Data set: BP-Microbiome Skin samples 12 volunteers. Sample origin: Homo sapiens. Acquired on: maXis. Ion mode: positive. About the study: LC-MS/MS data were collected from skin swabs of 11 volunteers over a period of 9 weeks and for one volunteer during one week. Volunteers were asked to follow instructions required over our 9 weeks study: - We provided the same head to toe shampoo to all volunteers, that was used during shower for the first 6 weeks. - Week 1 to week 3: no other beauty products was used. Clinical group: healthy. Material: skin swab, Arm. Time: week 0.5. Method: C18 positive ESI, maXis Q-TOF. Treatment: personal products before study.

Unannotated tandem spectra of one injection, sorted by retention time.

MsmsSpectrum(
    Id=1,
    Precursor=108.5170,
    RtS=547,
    masses=[108.078, 108.936],
    heights=[100, 42]
)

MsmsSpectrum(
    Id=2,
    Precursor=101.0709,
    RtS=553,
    masses=[85.439, 97.966, 101.068],
    heights=[49, 32, 100]
)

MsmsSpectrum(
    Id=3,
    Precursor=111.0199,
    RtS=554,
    masses=[97.010, 106.013],
    heights=[68, 100]
)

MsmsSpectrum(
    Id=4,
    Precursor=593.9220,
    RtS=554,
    masses=[87.046, 115.112, 122.057, 157.122, 162.913, 164.920, 173.150, 184.889, 222.081, 243.176, 270.224, 272.211, 331.725, 397.780],
    heights=[72, 61, 45, 51, 45, 85, 56, 58, 50, 47, 100, 51, 48, 55]
)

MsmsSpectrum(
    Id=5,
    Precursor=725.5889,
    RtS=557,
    masses=[133.065, 227.188, 255.228, 269.253, 283.261, 284.264, 381.936, 527.817, 640.451, 685.423, 722.618, 723.616, 724.042, 725.591],
    heights=[25, 26, 51, 37, 40, 29, 28, 26, 27, 28, 25, 42, 28, 100]
)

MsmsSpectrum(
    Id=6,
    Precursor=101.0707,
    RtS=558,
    masses=[82.935, 101.071],
    heights=[33, 100]
)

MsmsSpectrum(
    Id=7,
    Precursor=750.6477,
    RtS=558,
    masses=[135.102, 184.896, 229.179, 255.231, 269.248, 283.263, 284.265, 290.827, 320.183, 350.083, 401.205, 537.696, 580.501, 750.643],
    heights=[23, 20, 25, 60, 53, 100, 28, 21, 21, 21, 23, 20, 24, 87]
)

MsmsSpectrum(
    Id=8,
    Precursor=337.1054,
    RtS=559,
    masses=[114.093, 151.013, 151.098, 162.024, 162.906, 203.055, 267.096, 292.049, 319.286, 325.728, 335.148, 337.104],
    heights=[35, 26, 31, 38, 18, 36, 30, 25, 35, 44, 25, 100]
)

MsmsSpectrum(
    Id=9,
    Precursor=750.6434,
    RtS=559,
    masses=[127.080, 196.046, 216.921, 235.158, 255.234, 269.246, 283.262, 284.265, 326.043, 342.786, 346.791, 640.440, 747.670, 750.641],
    heights=[22, 17, 16, 18, 57, 36, 100, 23, 19, 24, 16, 32, 22, 76]
)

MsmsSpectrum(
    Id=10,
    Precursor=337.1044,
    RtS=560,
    masses=[80.945, 132.985, 168.040, 170.126, 184.892, 206.926, 224.982, 242.850, 268.846, 335.192, 337.103],
    heights=[7, 32, 13, 27, 37, 14, 26, 25, 19, 27, 100]
)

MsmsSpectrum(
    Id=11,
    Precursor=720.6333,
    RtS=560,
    masses=[191.145, 216.924, 255.234, 256.233, 269.246, 283.262, 284.267, 285.270, 297.273, 323.006, 381.248, 581.765, 640.930, 720.636],
    heights=[22, 27, 35, 32, 49, 100, 41, 36, 23, 22, 20, 20, 27, 63]
)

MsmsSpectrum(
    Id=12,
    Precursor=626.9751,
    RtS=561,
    masses=[115.111, 117.091, 173.154, 173.178, 174.156, 175.132, 214.158, 231.192, 232.186, 233.175, 240.742, 327.764, 330.239, 371.245],
    heights=[100, 65, 73, 16, 21, 46, 26, 35, 17, 25, 16, 16, 16, 16]
)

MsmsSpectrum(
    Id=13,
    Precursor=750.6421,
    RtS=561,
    masses=[80.964, 255.234, 255.273, 269.246, 283.262, 283.316, 284.271, 285.264, 314.284, 378.269, 434.674, 640.443, 748.600, 750.644],
    heights=[29, 69, 30, 51, 66, 27, 54, 31, 27, 27, 33, 39, 30, 100]
)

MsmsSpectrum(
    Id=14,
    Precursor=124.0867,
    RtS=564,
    masses=[104.756, 124.088],
    heights=[8, 100]
)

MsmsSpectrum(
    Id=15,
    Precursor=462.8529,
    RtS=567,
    masses=[90.975, 102.064, 141.177, 187.986, 190.898, 190.922, 226.951, 250.860, 265.192, 282.821, 296.864, 349.994, 387.261, 415.243],
    heights=[41, 32, 51, 35, 58, 32, 100, 34, 34, 36, 33, 33, 36, 42]
)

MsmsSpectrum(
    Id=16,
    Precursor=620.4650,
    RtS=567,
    masses=[101.092, 115.114, 173.156, 175.138, 176.137, 184.893, 243.176, 281.197, 417.238, 449.192, 525.103, 545.384, 617.433, 620.470],
    heights=[44, 54, 100, 41, 47, 45, 95, 48, 42, 45, 46, 44, 48, 75]
)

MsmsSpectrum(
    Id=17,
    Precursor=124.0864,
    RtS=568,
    masses=[123.092, 123.942, 123.966, 124.040, 124.087],
    heights=[18, 4, 5, 10, 100]
)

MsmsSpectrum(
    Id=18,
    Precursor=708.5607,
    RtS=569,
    masses=[95.083, 216.924, 227.201, 228.204, 261.151, 352.792, 404.733, 536.354, 541.856, 627.884, 641.471, 677.534, 705.982, 708.560],
    heights=[6, 8, 100, 16, 6, 7, 8, 7, 7, 7, 7, 7, 8, 28]
)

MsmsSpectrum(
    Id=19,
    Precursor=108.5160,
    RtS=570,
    masses=[107.472, 108.163],
    heights=[23, 100]
)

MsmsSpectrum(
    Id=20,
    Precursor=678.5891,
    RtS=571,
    masses=[146.092, 242.216, 255.228, 259.819, 270.250, 280.242, 284.813, 297.273, 342.785, 440.150, 468.868, 540.695, 582.887, 678.591],
    heights=[53, 48, 100, 43, 51, 44, 56, 63, 58, 45, 47, 54, 53, 61]
)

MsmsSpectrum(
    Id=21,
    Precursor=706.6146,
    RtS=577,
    masses=[158.971, 199.771, 216.921, 218.923, 256.242, 269.246, 283.263, 284.262, 320.899, 669.478, 669.967, 670.962, 703.525, 706.613],
    heights=[41, 41, 51, 47, 34, 42, 100, 35, 38, 54, 34, 71, 35, 94]
)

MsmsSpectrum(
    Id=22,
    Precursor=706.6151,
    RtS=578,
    masses=[116.122, 200.950, 255.234, 269.250, 270.269, 283.109, 283.264, 283.293, 547.475, 600.358, 660.967, 669.463, 669.967, 706.617],
    heights=[29, 37, 43, 54, 22, 21, 86, 23, 25, 28, 24, 28, 26, 100]
)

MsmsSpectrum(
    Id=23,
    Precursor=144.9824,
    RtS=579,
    masses=[103.956, 104.051, 104.964, 121.119, 121.967, 122.899, 122.974, 123.971, 131.961, 144.981],
    heights=[30, 36, 34, 17, 100, 11, 27, 19, 22, 89]
)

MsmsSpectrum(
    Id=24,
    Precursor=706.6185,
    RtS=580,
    masses=[177.110, 206.915, 216.915, 228.199, 280.949, 281.245, 283.264, 283.313, 291.176, 664.713, 669.474, 670.478, 704.609, 706.618],
    heights=[53, 49, 48, 45, 43, 77, 100, 44, 49, 47, 85, 50, 73, 89]
)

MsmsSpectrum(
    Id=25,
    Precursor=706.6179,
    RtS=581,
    masses=[216.924, 255.230, 258.006, 283.265, 307.258, 315.858, 325.329, 371.759, 617.734, 669.961, 670.493, 701.470, 703.999, 706.621],
    heights=[40, 100, 40, 73, 42, 38, 34, 35, 36, 73, 37, 34, 40, 98]
)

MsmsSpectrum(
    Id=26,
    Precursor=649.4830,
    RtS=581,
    masses=[87.047, 101.094, 115.112, 117.094, 173.156, 213.106, 241.196, 254.959, 264.849, 421.362, 437.019, 524.752, 594.124, 620.935],
    heights=[58, 36, 100, 36, 78, 38, 39, 36, 40, 36, 35, 35, 41, 36]
)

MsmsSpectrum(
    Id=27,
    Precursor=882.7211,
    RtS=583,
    masses=[145.123, 145.156, 217.185, 283.266, 289.237, 358.299, 429.282, 433.351, 505.413, 826.599, 865.697, 866.686, 880.773, 882.733],
    heights=[100, 26, 48, 35, 50, 21, 21, 34, 29, 21, 41, 22, 23, 68]
)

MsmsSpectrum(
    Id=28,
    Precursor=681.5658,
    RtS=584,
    masses=[115.076, 118.103, 199.960, 232.153, 284.260, 389.250, 398.272, 447.293, 484.340, 678.488, 679.526, 679.570, 679.966, 681.562],
    heights=[33, 39, 27, 28, 40, 28, 40, 33, 32, 28, 42, 33, 33, 100]
)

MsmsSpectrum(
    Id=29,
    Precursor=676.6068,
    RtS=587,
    masses=[82.945, 157.155, 175.131, 235.180, 269.247, 270.721, 283.266, 284.269, 329.246, 341.945, 541.372, 644.533, 674.506, 676.606],
    heights=[23, 27, 25, 21, 37, 23, 84, 26, 22, 21, 21, 21, 25, 100]
)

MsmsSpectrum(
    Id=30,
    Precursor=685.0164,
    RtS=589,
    masses=[99.077, 115.111, 117.091, 173.151, 175.982, 177.127, 231.192, 233.175, 243.175, 301.213, 305.223, 347.277, 352.798, 682.557],
    heights=[63, 91, 94, 66, 43, 40, 100, 64, 67, 64, 43, 40, 43, 74]
)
